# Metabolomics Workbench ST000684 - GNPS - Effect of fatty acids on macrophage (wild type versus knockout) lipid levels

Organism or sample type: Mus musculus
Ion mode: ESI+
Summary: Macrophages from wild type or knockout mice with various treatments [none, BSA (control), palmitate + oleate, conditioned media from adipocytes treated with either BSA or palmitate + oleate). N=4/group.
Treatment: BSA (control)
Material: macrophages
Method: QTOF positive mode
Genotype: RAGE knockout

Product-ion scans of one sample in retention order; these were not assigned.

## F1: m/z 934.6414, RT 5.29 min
934.6382 100
749.4218 22
693.3622 11
527.3015 10
637.2999 8
805.4929 7
731.4144 7
471.2361 6
581.2399 5
415.1731 5
675.3569 4
861.5510 3
563.2315 3
787.4690 2
583.3544 2
639.4180 2
599.5129 2
619.2734 2
874.4818 1
843.5371 1
639.4442 1
876.6507 1

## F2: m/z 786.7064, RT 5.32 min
728.5220 100
601.5101 40
184.0727 18
367.3347 7
600.5060 7
768.5532 4
599.5017 4
402.3747 3
385.3475 3
314.2756 3
645.5490 3
627.5317 2
768.5140 2
627.5117 2
313.2702 2
626.5164 1
726.5159 1

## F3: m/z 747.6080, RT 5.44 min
689.5583 100
575.5037 37
184.0717 24
747.6099 20
469.3329 3
562.4874 3
730.5352 2
301.1389 1

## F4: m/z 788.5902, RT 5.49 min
730.5361 100
599.5021 44
788.5834 22
184.0724 14
771.5140 5
313.2732 3
603.5255 2

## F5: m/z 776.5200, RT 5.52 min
776.5256 100
718.5368 16
593.4509 12
717.4476 11
184.0728 6
355.0721 4
371.1008 4
429.0859 2
341.0194 2
445.1188 2
571.4693 1
281.0535 1
741.1882 1
503.1059 1
387.2885 1
730.5444 1
267.0011 1
731.5455 1
146.9799 1
774.0396 1
504.3463 1
390.2804 1

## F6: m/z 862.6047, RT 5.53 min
804.5558 100
862.6075 28
184.0725 10
602.5291 2

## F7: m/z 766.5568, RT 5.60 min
313.2738 100
339.2894 100
766.5469 94
749.5311 53
731.5244 16
341.3037 16
311.2585 14
577.5134 11
748.5264 10
625.5165 6
184.0723 5
713.5108 5
708.5568 4
752.5229 4
730.5442 4
375.2546 3
403.2848 1
753.5136 1
359.2605 1

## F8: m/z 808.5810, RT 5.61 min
808.5701 100
623.5016 48
184.0723 12
790.5738 4
185.0756 2
667.5276 1
649.5160 1
186.0762 1
740.5217 1
313.2728 1

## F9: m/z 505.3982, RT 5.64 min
59.0618 100
470.3719 46
432.3757 12
422.2460 12
197.1203 8
487.4193 6
85.1015 5
149.0208 3

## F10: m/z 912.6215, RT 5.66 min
854.5654 100
912.6215 31
635.5412 20
184.0725 8
895.5582 7
895.5931 4
652.5443 3
781.5764 2
894.6870 1
727.5773 1

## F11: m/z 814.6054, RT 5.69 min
756.5548 100
814.5972 50
184.0717 16
625.5210 2
631.4662 1
755.4521 1
629.5327 1

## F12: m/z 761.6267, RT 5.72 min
703.5733 100
184.0722 25
761.6239 16
576.5112 2
685.5598 1

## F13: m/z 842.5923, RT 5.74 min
339.2874 100
389.3052 79
842.5988 77
825.5640 45
807.5459 16
341.3041 13
387.2892 10
824.6143 6
653.5588 5
184.0712 4
789.5414 3
784.5447 2
784.5937 1
704.5649 1
703.6042 1
784.5710 1
626.5135 1
342.3025 1
361.2768 1
297.2586 1

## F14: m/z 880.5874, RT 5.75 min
880.5820 100
603.5367 16
184.0717 11
780.5519 3
863.5726 3
602.5197 1
389.3061 1
862.6129 1
863.5476 1
603.5723 1
780.5801 1
601.5134 1
377.2914 1

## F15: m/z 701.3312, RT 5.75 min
184.0712 100
512.3983 20
560.4847 14
603.5182 7

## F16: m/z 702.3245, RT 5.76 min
184.0722 100
685.5742 20
685.4162 10
685.4642 5
428.2972 4

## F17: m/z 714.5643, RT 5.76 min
703.5712 100
184.0730 52
666.4857 42
573.4863 38
542.4901 24
704.5784 19
667.4859 10
543.4943 4
685.5731 2
706.5394 2
520.5217 2
185.0809 2
124.9990 1
502.5037 1

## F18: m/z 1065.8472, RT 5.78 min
703.5720 100
725.5579 62
704.5764 18
1065.8492 17
184.0718 14
726.5616 10
666.4807 9
542.4863 5
667.4750 1
667.5015 1
715.0767 1

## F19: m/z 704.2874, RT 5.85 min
184.0721 100
185.0754 38
686.5654 10
124.9992 4
702.3275 4
86.0973 2

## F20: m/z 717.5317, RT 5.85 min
706.5377 100
184.0723 98
669.4498 20
707.5477 19
185.0762 12
699.5566 11
545.4569 10
523.4731 6
146.9822 4
670.4592 3
519.4970 3
537.5081 2
124.9985 2
450.3007 2
413.2135 2
265.2701 2

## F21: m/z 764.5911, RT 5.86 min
706.5383 100
579.5264 47
623.5037 37
184.0729 21
578.5219 10
577.5179 8

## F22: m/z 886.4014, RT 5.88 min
869.3727 100
751.2947 15
870.3713 13
886.3992 9
791.3267 9
633.2166 8
673.2476 7
395.2372 6
459.2082 4
871.3118 3
341.1303 3
119.0854 2
555.1697 2
866.5997 2
365.2270 2
539.1747 2
515.1384 2
713.2795 1
277.1590 1
263.0823 1
871.7487 1

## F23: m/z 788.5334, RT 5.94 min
603.5333 100
788.5399 80
647.5007 27
352.2827 1
361.2739 1
184.0734 1

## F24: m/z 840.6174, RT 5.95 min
840.6099 100
782.5685 41
655.5629 16
184.0735 13
653.5483 4
755.5410 3
822.6208 2
654.5540 2
651.5335 2
699.5154 1
654.5250 1
651.5602 1
823.5615 1

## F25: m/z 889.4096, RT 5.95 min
872.3808 100
629.5385 18
628.5312 5
806.5706 5
627.5377 2
794.3390 2
873.3719 2
341.3079 1
753.2999 1
627.5247 1
753.3301 1
635.2114 1
612.5432 1
342.3167 1
871.3615 1
343.3112 1
871.4048 1
716.2729 1

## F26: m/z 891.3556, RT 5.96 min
891.3589 100
833.5953 12
833.5619 5
874.3772 3
184.0700 2
832.6086 2
831.5383 2
631.5322 1
752.0220 1
808.5808 1
806.5441 1
806.5793 1
771.4631 1
831.4869 1
752.5391 1
629.5527 1
614.5254 1

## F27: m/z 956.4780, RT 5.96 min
956.4686 100
679.5796 26
88.1132 11
627.5470 9
939.5887 6
733.5154 6
754.5101 4
614.2648 3
695.4785 3
628.5499 3
732.5546 2
754.5420 2
627.5036 1
627.5172 1
642.3018 1
614.2847 1

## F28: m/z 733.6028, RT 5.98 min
184.0721 100
185.0749 45
731.2182 12
124.9996 9
86.0974 4
497.3419 3
550.4922 2
166.0619 2
184.9605 2
496.3421 2
495.3265 2

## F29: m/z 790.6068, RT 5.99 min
732.5531 100
790.6003 21
184.0729 15
605.5412 9
649.5196 4
604.5396 2
733.5588 1
369.3520 1
603.5395 1

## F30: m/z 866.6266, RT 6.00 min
808.5758 100
866.6265 95
184.0731 16
807.5699 10
185.0764 2

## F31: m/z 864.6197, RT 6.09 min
806.5695 100
679.5657 37
540.5349 14
184.0730 12
522.5248 8
723.5282 4
782.5539 3
604.5393 2
733.5584 2
587.5461 2
807.5682 1
526.3296 1

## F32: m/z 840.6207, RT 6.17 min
782.5704 100
655.5571 90
654.5552 16
184.0732 12
653.5482 11
699.5367 2
783.5719 2

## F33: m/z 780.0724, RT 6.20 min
591.5349 100
721.4769 53
597.4824 36
184.0727 17
763.5465 8
758.5676 8
575.5010 8
722.5637 8
759.5704 6
639.5363 6
146.9808 4
760.5739 3

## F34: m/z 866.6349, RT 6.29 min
808.5850 100
866.6285 38
184.0726 12
681.5696 7
606.5535 3
809.5910 2
680.5632 1

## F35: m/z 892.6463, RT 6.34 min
834.6014 100
892.6476 72
184.0730 14
835.6080 2

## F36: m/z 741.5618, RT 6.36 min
600.5051 100
599.5026 11
313.2736 8
314.2770 7
601.5139 1

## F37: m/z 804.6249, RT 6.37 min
746.5687 100
184.0717 17
663.5343 3
619.5533 2
605.5498 2
761.4594 1
621.4763 1

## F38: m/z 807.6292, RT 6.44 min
807.6281 100
184.0722 31
734.5676 5
124.9989 1
789.6282 1
185.0772 1

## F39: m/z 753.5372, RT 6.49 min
753.5413 100
478.3297 20
613.5225 6
625.4229 5
694.5134 5
551.5007 4
581.5432 3
625.9198 3
479.3359 3
389.2817 2
584.5015 2
612.5097 2
570.5192 2
388.2814 2
365.2734 2
579.5347 1
734.5803 1
601.5346 1
734.5553 1
387.2740 1
714.4547 1
640.2820 1

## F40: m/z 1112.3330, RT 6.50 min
756.5535 100
734.5671 89
1112.3385 29
735.5674 19
757.5471 17
697.4646 8
184.0731 7
735.6028 6
757.5858 3
573.4764 2
760.5590 2
740.5658 2
478.3060 2
736.5753 1
697.5034 1
984.2166 1

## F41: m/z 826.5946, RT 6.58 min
826.5887 100
685.5760 27
641.5504 17
768.5842 12
627.5319 10
725.5466 3
184.0730 3
766.4677 2
313.2528 2
341.3080 1
361.2706 1
640.5679 1
766.5786 1
653.5503 1
725.5183 1
766.5423 1
528.3151 1
389.3059 1
269.2323 1
295.2372 1
102.1277 1
808.6408 1

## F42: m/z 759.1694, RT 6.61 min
184.0729 100
185.0771 18
605.5579 7
618.5302 4
186.0785 4
616.5356 3
735.5762 3
757.1573 3

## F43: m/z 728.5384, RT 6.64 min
728.5403 100
364.2822 10
363.2814 10
587.5253 9
365.2719 8
362.2765 8
366.2648 6
367.2699 5
585.5152 4
361.2754 3
586.5179 2
368.2716 2
710.5260 1
487.3012 1
204.1838 1
268.2929 1
486.2926 1
203.1797 1

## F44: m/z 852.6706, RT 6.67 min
794.6051 100
653.5527 15
184.0731 11
711.5877 10
667.5668 9
751.5472 8
628.5367 3
750.5364 2
792.4810 2
387.2944 1
792.6086 1
770.5764 1
592.5771 1

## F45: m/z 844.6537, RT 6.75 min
786.6018 100
844.6473 31
184.0735 12
787.6047 3
703.5684 1

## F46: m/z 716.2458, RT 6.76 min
575.5054 100
601.5236 17
184.0754 12
601.5027 11
699.5078 10
681.5883 4
609.2411 3
525.4618 1
471.3510 1

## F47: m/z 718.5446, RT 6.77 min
577.5183 100
184.0729 30
478.3297 4
716.2786 3
480.3436 2
125.0002 2
265.2536 2
308.2949 1
239.2372 1
575.6795 1

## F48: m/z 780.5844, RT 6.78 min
780.5833 100
639.5392 31
184.0731 11
722.5937 3
389.2960 1
390.2994 1
353.3043 1
391.2880 1
388.2978 1
637.5518 1
721.5118 1
638.5540 1
640.5335 1
627.5447 1
605.5518 1

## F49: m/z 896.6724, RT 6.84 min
896.6745 100
838.6264 14
184.0730 10
837.6195 1

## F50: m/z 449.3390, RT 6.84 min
449.3437 100
59.0621 68
431.4220 3
85.1080 1

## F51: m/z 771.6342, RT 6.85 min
630.5434 100
628.5351 23
629.5387 20
184.0720 8
342.3077 5
343.3113 5
341.3067 3
344.3122 2
627.5337 2

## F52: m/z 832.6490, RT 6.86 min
774.6005 100
832.6467 44
184.0720 13
773.5115 2
649.5215 2
775.6012 2

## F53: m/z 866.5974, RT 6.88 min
866.6003 100
681.5780 95
806.5005 69
763.4592 28
808.6263 13
343.1908 5
184.0730 4
807.4987 3
341.3001 3
459.2166 2
682.5878 1
479.1752 1
768.5430 1

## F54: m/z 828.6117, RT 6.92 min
828.6144 100
687.5922 25
770.6014 12
604.5396 7
629.5453 6
643.5701 6
184.0732 6
769.5537 4
628.5402 4
315.2678 2
768.5802 2
770.5390 2
603.5259 1
627.5308 1
810.6673 1
688.5952 1
217.1942 1
185.0800 1
655.5582 1
768.6096 1

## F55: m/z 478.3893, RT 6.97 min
88.1128 100
478.3881 67
267.0093 2

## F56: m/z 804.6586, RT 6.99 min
746.6058 100
804.6530 13
184.0726 13
619.5637 5
663.5672 5
747.6057 2
605.5488 1
414.3075 1

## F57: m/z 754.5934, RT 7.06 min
613.5533 100
390.3085 51
391.3119 38
389.3047 25
365.2637 21
364.2609 16
366.2663 11
736.5580 4
513.3194 3
514.3212 3
611.5462 2
612.5423 2
280.2704 2
752.1610 1
358.3122 1
267.2864 1
266.2832 1
279.2685 1
281.2780 1
512.3206 1

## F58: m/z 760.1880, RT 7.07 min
184.0737 100
185.0766 15
742.6301 5
619.5615 2
124.9990 2
758.2236 2

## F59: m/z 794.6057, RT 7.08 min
794.5959 100
653.5505 44
184.0730 11
735.5280 2
654.5500 1

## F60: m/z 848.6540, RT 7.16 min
848.6589 100
790.6246 94
184.0731 17
789.6176 13
185.0775 2
